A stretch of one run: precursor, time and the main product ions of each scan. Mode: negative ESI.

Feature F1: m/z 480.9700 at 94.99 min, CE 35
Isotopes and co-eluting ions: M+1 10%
280.998 Th / 100
331.014 Th / 71
219.090 Th / 54
168.944 Th / 50
196.045 Th / 33
436.809 Th / 18
255.280 Th / 15
463.218 Th / 15
283.237 Th / 9
454.117 Th / 9

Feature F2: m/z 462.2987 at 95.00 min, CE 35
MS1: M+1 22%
196.049 Th / 100
402.352 Th / 62
401.313 Th / 55
445.516 Th / 29
447.254 Th / 27
266.282 Th / 17
403.445 Th / 17
197.075 Th / 15
265.218 Th / 10
448.433 Th / 9

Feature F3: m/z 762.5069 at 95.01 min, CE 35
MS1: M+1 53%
303.358 Th / 100
279.252 Th / 77
476.328 Th / 23
703.729 Th / 22
599.505 Th / 19
500.384 Th / 14
523.255 Th / 9
458.199 Th / 8
686.491 Th / 6
480.571 Th / 4

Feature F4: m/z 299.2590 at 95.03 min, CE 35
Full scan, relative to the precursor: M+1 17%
281.309 Th / 100
253.281 Th / 57
282.312 Th / 35
254.304 Th / 18
239.218 Th / 7
155.171 Th / 5
127.066 Th / 4
141.025 Th / 3
156.164 Th / 2
153.032 Th / 2

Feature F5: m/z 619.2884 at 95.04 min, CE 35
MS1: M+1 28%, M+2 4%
304.257 Th / 100
440.247 Th / 55
303.282 Th / 54
315.071 Th / 49
240.994 Th / 43
316.164 Th / 27
439.252 Th / 20
305.266 Th / 12
260.310 Th / 10
299.318 Th / 9

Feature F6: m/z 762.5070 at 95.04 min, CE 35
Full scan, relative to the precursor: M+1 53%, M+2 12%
279.333 Th / 100
303.349 Th / 80
476.336 Th / 27
500.433 Th / 11
677.393 Th / 8
716.346 Th / 5
726.485 Th / 5
704.494 Th / 4
718.438 Th / 4
619.453 Th / 4

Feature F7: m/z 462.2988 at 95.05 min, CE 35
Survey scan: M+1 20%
196.028 Th / 100
402.324 Th / 73
401.354 Th / 66
445.323 Th / 32
403.371 Th / 31
447.345 Th / 26
196.936 Th / 24
448.310 Th / 14
266.214 Th / 8
374.989 Th / 6

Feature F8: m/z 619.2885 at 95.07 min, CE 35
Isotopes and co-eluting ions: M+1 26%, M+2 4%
304.271 Th / 100
440.262 Th / 59
303.235 Th / 53
315.102 Th / 40
240.983 Th / 34
316.039 Th / 21
305.323 Th / 18
439.245 Th / 17
299.303 Th / 16
441.254 Th / 9

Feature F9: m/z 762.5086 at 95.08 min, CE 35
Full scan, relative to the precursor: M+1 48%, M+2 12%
303.303 Th / 100
279.259 Th / 66
476.282 Th / 20
500.402 Th / 9
259.317 Th / 8
618.371 Th / 6
295.100 Th / 3
600.099 Th / 3
417.192 Th / 3
726.564 Th / 3

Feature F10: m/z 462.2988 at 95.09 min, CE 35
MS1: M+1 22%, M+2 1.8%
195.997 Th / 100
401.312 Th / 84
402.401 Th / 39
403.436 Th / 22
447.254 Th / 22
445.328 Th / 19
265.324 Th / 17
197.006 Th / 12
448.316 Th / 8
139.923 Th / 7

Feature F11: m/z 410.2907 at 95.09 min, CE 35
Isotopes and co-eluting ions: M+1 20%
392.358 Th / 100
366.375 Th / 49
127.929 Th / 28
391.368 Th / 9
375.106 Th / 4
395.006 Th / 4
331.850 Th / 3
324.712 Th / 2
395.905 Th / 2

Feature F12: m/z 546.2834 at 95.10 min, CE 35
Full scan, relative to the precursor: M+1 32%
459.457 Th / 100
482.008 Th / 17
458.851 Th / 11
462.379 Th / 5
508.473 Th / 3
528.320 Th / 3
441.289 Th / 2
509.975 Th / 2
486.232 Th / 2
529.404 Th / 2

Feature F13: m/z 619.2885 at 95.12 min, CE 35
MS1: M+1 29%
304.301 Th / 100
440.312 Th / 76
303.275 Th / 61
241.027 Th / 48
315.066 Th / 46
316.153 Th / 25
439.186 Th / 25
260.256 Th / 16
299.319 Th / 15
441.281 Th / 12

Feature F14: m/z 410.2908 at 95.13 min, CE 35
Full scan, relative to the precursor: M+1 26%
281.240 Th / 100
392.448 Th / 56
366.357 Th / 32
128.009 Th / 19
391.680 Th / 8
348.296 Th / 2

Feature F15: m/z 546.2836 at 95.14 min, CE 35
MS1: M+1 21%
459.367 Th / 100
482.159 Th / 9
462.332 Th / 6
508.183 Th / 4
528.007 Th / 3
389.279 Th / 2
437.254 Th / 2
441.186 Th / 2

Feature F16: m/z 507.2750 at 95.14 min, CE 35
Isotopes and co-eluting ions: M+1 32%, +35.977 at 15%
449.340 Th / 100
489.329 Th / 94
357.290 Th / 70
356.253 Th / 42
471.098 Th / 11
247.089 Th / 4
233.249 Th / 4
469.512 Th / 3
474.336 Th / 3
358.261 Th / 3

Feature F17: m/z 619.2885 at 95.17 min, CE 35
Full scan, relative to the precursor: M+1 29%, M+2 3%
303.283 Th / 100
439.319 Th / 49
315.084 Th / 39
241.049 Th / 29
259.297 Th / 10

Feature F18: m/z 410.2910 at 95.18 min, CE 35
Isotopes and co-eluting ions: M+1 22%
281.346 Th / 100
392.413 Th / 71
366.329 Th / 36
127.968 Th / 23
391.336 Th / 13
336.397 Th / 2
395.300 Th / 2

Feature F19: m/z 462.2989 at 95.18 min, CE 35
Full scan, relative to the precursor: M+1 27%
403.342 Th / 100
404.399 Th / 10
446.481 Th / 7
447.330 Th / 6
375.419 Th / 5
421.453 Th / 4
196.078 Th / 4
420.122 Th / 2

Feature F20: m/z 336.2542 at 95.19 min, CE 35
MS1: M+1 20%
319.294 Th / 100
293.137 Th / 72
292.303 Th / 51
316.022 Th / 25
274.320 Th / 13
301.329 Th / 12
265.273 Th / 8
228.949 Th / 7
300.337 Th / 6
278.182 Th / 6

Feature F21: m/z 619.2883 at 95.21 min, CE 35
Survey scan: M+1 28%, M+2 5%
303.255 Th / 100
439.245 Th / 44
315.139 Th / 40
241.078 Th / 22
259.279 Th / 10
223.023 Th / 3
333.234 Th / 3

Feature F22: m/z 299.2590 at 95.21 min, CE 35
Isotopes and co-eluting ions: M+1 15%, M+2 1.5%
281.270 Th / 100
253.319 Th / 63
141.017 Th / 6
155.083 Th / 4

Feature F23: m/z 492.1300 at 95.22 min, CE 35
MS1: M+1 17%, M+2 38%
456.236 Th / 100
454.203 Th / 47
455.283 Th / 11
457.352 Th / 3
473.329 Th / 2

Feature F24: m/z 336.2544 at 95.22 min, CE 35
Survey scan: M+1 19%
319.250 Th / 100
318.342 Th / 56
299.920 Th / 46
292.238 Th / 45
293.187 Th / 38
265.111 Th / 32
276.768 Th / 15
305.863 Th / 15
320.161 Th / 14
300.958 Th / 13

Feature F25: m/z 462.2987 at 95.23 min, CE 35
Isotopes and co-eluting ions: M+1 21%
403.325 Th / 100
404.455 Th / 8
375.399 Th / 8
447.377 Th / 3
139.941 Th / 3
196.124 Th / 2
448.370 Th / 2
421.426 Th / 2

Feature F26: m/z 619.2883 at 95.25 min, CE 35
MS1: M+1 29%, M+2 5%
303.280 Th / 100
315.155 Th / 40
439.376 Th / 39
240.965 Th / 28
259.268 Th / 10
223.002 Th / 5
333.160 Th / 3

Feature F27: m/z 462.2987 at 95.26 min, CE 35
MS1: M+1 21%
196.000 Th / 100
401.282 Th / 89
447.417 Th / 14
445.384 Th / 10
139.989 Th / 7
152.945 Th / 4
426.302 Th / 2

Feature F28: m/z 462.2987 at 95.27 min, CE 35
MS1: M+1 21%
403.284 Th / 100
404.464 Th / 6
196.105 Th / 4
375.410 Th / 3
448.457 Th / 3
447.428 Th / 2

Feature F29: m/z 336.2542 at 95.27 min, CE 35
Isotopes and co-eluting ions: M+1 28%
319.234 Th / 100
318.140 Th / 61
292.179 Th / 43
293.254 Th / 17
218.178 Th / 14
258.029 Th / 9
250.256 Th / 7
305.762 Th / 7
299.954 Th / 5
319.954 Th / 5

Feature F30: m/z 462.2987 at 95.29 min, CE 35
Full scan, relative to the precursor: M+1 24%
196.001 Th / 100
401.327 Th / 88
447.277 Th / 13
445.432 Th / 9
139.995 Th / 4
443.323 Th / 3
444.459 Th / 2

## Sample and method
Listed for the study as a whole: food metagenome, blank sample
Acquired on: LTQ-FT (Thermo Fisher Scientific)
Sample: food: Pork sausage Vienna; organism: food metagenome
Data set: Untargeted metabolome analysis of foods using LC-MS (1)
